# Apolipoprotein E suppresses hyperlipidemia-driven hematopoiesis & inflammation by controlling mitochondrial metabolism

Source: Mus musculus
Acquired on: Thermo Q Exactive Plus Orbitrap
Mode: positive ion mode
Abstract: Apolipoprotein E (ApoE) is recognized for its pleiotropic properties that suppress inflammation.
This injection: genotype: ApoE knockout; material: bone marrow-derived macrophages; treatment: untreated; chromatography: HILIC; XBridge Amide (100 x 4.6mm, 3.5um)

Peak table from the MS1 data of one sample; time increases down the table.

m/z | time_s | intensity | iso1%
409.2805 | 184 | 6.5e5 | -
370.2951 | 184 | 5.5e5 | -
378.3579 | 184 | 5.3e5 | -
430.2434 | 184 | 5.1e5 | -
311.2580 | 184 | 4.9e5 | -
356.2788 | 184 | 4.4e5 | -
451.1858 | 184 | 4.3e5 | -
421.2577 | 184 | 4.2e5 | -
358.2583 | 184 | 4.1e5 | -
459.2143 | 184 | 4.0e5 | -
291.1930 | 184 | 4.0e5 | -
337.2736 | 184 | 3.6e5 | -
543.3439 | 184 | 3.4e5 | -
116.0529 | 184 | 3.1e5 | -
342.2633 | 184 | 3.0e5 | -
327.2893 | 184 | 2.4e5 | -
421.3174 | 184 | 2.4e5 | -
369.2991 | 184 | 2.3e5 | -
388.2693 | 184 | 2.2e5 | -
269.0996 | 186 | 1.0e6 | -
473.3235 | 186 | 9.7e5 | -
479.2771 | 186 | 9.2e5 | -
293.1513 | 186 | 9.1e5 | -
510.4364 | 186 | 8.8e5 | -
322.2586 | 186 | 7.9e5 | -
751.5104 | 186 | 7.8e5 | -
371.2557 | 186 | 7.8e5 | -
357.2394 | 186 | 7.5e5 | -
385.2930 | 186 | 7.5e5 | -
301.2374 | 186 | 7.2e5 | -
457.3495 | 186 | 6.9e5 | -
554.4618 | 186 | 6.9e5 | -
463.3026 | 186 | 6.4e5 | -
237.1849 | 186 | 6.3e5 | -
372.3108 | 186 | 6.1e5 | -
281.2475 | 186 | 5.8e5 | -
328.3209 | 186 | 5.5e5 | -
299.2580 | 186 | 5.3e5 | -
311.2213 | 186 | 5.3e5 | -
531.3659 | 186 | 5.3e5 | -
98.3202 | 186 | 5.2e5 | -
640.5350 | 186 | 5.1e5 | -
341.2673 | 186 | 5.0e5 | -
423.2742 | 186 | 4.9e5 | -
318.2635 | 186 | 4.7e5 | -
347.2183 | 186 | 4.6e5 | -
330.2270 | 186 | 4.5e5 | -
355.2832 | 186 | 4.4e5 | -
333.2996 | 186 | 4.2e5 | -
346.2586 | 186 | 4.1e5 | -
568.4773 | 186 | 3.9e5 | -
355.2241 | 186 | 3.8e5 | -
316.2845 | 186 | 3.5e5 | -
448.2544 | 186 | 3.1e5 | -
137.1326 | 186 | 2.8e5 | -
313.2735 | 186 | 2.8e5 | -
372.2737 | 186 | 2.6e5 | -
809.5655 | 186 | 2.3e5 | -
561.3758 | 187 | 1.1e6 | -
277.1435 | 187 | 1.0e6 | -
429.3185 | 187 | 9.7e5 | -
605.4021 | 187 | 9.1e5 | -
312.1804 | 187 | 9.0e5 | -
387.2714 | 187 | 8.7e5 | -
403.2450 | 187 | 8.6e5 | -
271.2269 | 187 | 7.8e5 | -
333.1097 | 187 | 6.9e5 | -
366.3213 | 187 | 6.5e5 | -
599.3900 | 187 | 6.4e5 | -
334.2948 | 187 | 6.4e5 | -
314.2325 | 187 | 6.1e5 | -
401.2664 | 187 | 6.1e5 | -
330.2636 | 187 | 6.1e5 | -
288.2532 | 187 | 6.0e5 | -
319.2842 | 187 | 5.9e5 | -
267.2319 | 187 | 5.6e5 | -
149.0233 | 187 | 5.0e5 | -
598.4880 | 187 | 4.9e5 | -
283.1902 | 187 | 4.9e5 | -
317.1357 | 187 | 4.6e5 | -
352.2326 | 187 | 4.6e5 | -
324.2543 | 187 | 4.4e5 | -
298.2377 | 187 | 4.0e5 | -
265.2164 | 187 | 2.4e5 | -
227.1642 | 189 | 1.1e6 | -
410.3475 | 189 | 1.0e6 | -
294.1549 | 189 | 1.0e6 | -
473.3449 | 189 | 9.9e5 | -
332.2795 | 189 | 9.6e5 | -
628.4982 | 189 | 9.2e5 | -
303.2530 | 189 | 8.6e5 | -
277.1283 | 189 | 8.1e5 | -
649.4272 | 189 | 7.3e5 | -
357.3002 | 189 | 6.9e5 | -
239.2006 | 189 | 6.4e5 | -
321.2271 | 189 | 6.2e5 | -
352.1603 | 189 | 6.0e5 | -
285.2423 | 189 | 5.4e5 | -
302.1960 | 189 | 5.1e5 | -
431.2770 | 189 | 4.4e5 | -
364.3058 | 189 | 4.4e5 | -
360.2378 | 189 | 4.3e5 | -
329.2085 | 189 | 4.0e5 | -
475.3031 | 189 | 3.9e5 | -
321.1462 | 189 | 3.8e5 | -
332.2432 | 189 | 3.8e5 | -
551.3558 | 189 | 3.7e5 | -
223.1693 | 189 | 3.5e5 | -
297.2054 | 189 | 3.4e5 | -
325.2353 | 189 | 3.1e5 | -
358.2219 | 189 | 2.7e5 | -
371.2784 | 189 | 2.4e5 | -
362.2535 | 189 | 2.2e5 | -
498.4004 | 191 | 1.1e6 | -
339.2891 | 191 | 1.1e6 | -
655.3808 | 191 | 1.0e6 | -
437.1931 | 191 | 1.0e6 | -
213.1485 | 191 | 9.7e5 | -
505.3139 | 191 | 9.4e5 | -
454.3740 | 191 | 9.3e5 | -
230.1751 | 191 | 9.1e5 | -
461.2877 | 191 | 8.1e5 | -
517.3709 | 191 | 8.0e5 | -
308.2067 | 191 | 8.0e5 | -
323.1617 | 191 | 7.6e5 | -
289.2373 | 191 | 7.3e5 | -
249.2061 | 191 | 6.8e5 | -
672.5244 | 191 | 6.5e5 | -
255.1592 | 191 | 6.4e5 | -
343.2092 | 191 | 6.2e5 | -
359.1832 | 191 | 6.1e5 | -
415.2447 | 191 | 6.1e5 | -
313.2367 | 191 | 5.7e5 | -
257.2112 | 191 | 5.7e5 | -
269.1748 | 191 | 5.5e5 | -
294.2638 | 191 | 5.4e5 | -
561.3968 | 191 | 5.3e5 | -
321.2787 | 191 | 5.3e5 | -
519.3300 | 191 | 4.9e5 | -
277.2011 | 191 | 4.8e5 | -
417.2609 | 191 | 4.8e5 | -
382.2437 | 191 | 4.3e5 | -
318.2273 | 191 | 4.2e5 | -
171.1380 | 191 | 4.0e5 | -
283.2633 | 191 | 4.0e5 | -
445.3134 | 191 | 3.9e5 | -
401.2873 | 191 | 3.6e5 | -
195.1380 | 191 | 3.6e5 | -
281.2111 | 191 | 3.5e5 | -
307.1874 | 191 | 3.0e5 | -
542.4264 | 192 | 1.0e6 | -
811.3069 | 192 | 9.6e5 | -
267.1228 | 192 | 9.5e5 | -
549.3403 | 192 | 9.3e5 | -
242.2115 | 192 | 9.0e5 | -
722.5043 | 192 | 8.3e5 | -
350.2899 | 192 | 8.1e5 | -
309.1463 | 192 | 7.9e5 | -
619.4383 | 192 | 7.4e5 | -
699.4064 | 192 | 7.0e5 | -
267.1955 | 192 | 6.8e5 | -
284.1493 | 192 | 6.0e5 | -
384.7720 | 192 | 6.0e5 | -
586.4523 | 192 | 5.9e5 | -
563.3552 | 192 | 5.8e5 | -
280.2483 | 192 | 5.3e5 | -
315.1573 | 192 | 5.2e5 | -
299.2212 | 192 | 5.0e5 | -
716.5498 | 192 | 4.9e5 | -
607.3813 | 192 | 4.8e5 | -
216.1595 | 192 | 4.7e5 | -
304.2118 | 192 | 4.3e5 | -
327.1927 | 192 | 4.3e5 | -
336.2379 | 192 | 4.2e5 | -
450.2012 | 192 | 4.1e5 | -
225.1849 | 192 | 4.1e5 | -
158.1540 | 192 | 4.0e5 | -
352.2692 | 192 | 3.9e5 | -
351.2377 | 192 | 3.9e5 | -
280.2120 | 192 | 3.8e5 | -
318.1912 | 192 | 3.8e5 | -
243.1956 | 192 | 3.8e5 | -
327.2520 | 192 | 3.8e5 | -
299.1835 | 192 | 3.7e5 | -
605.4232 | 192 | 3.4e5 | -
199.1328 | 192 | 3.2e5 | -
355.2455 | 192 | 3.1e5 | -
374.2534 | 192 | 3.1e5 | -
434.2747 | 192 | 2.6e5 | -
369.1681 | 192 | 2.5e5 | -
260.2222 | 192 | 2.3e5 | -
420.2592 | 192 | 2.3e5 | -
418.2798 | 192 | 2.0e5 | -
437.3735 | 194 | 1.1e6 | -
305.2687 | 194 | 9.0e5 | -
709.4479 | 194 | 8.4e5 | -
767.4888 | 194 | 8.4e5 | -
343.1877 | 194 | 8.4e5 | -
572.4359 | 194 | 8.3e5 | -
359.2039 | 194 | 7.4e5 | -
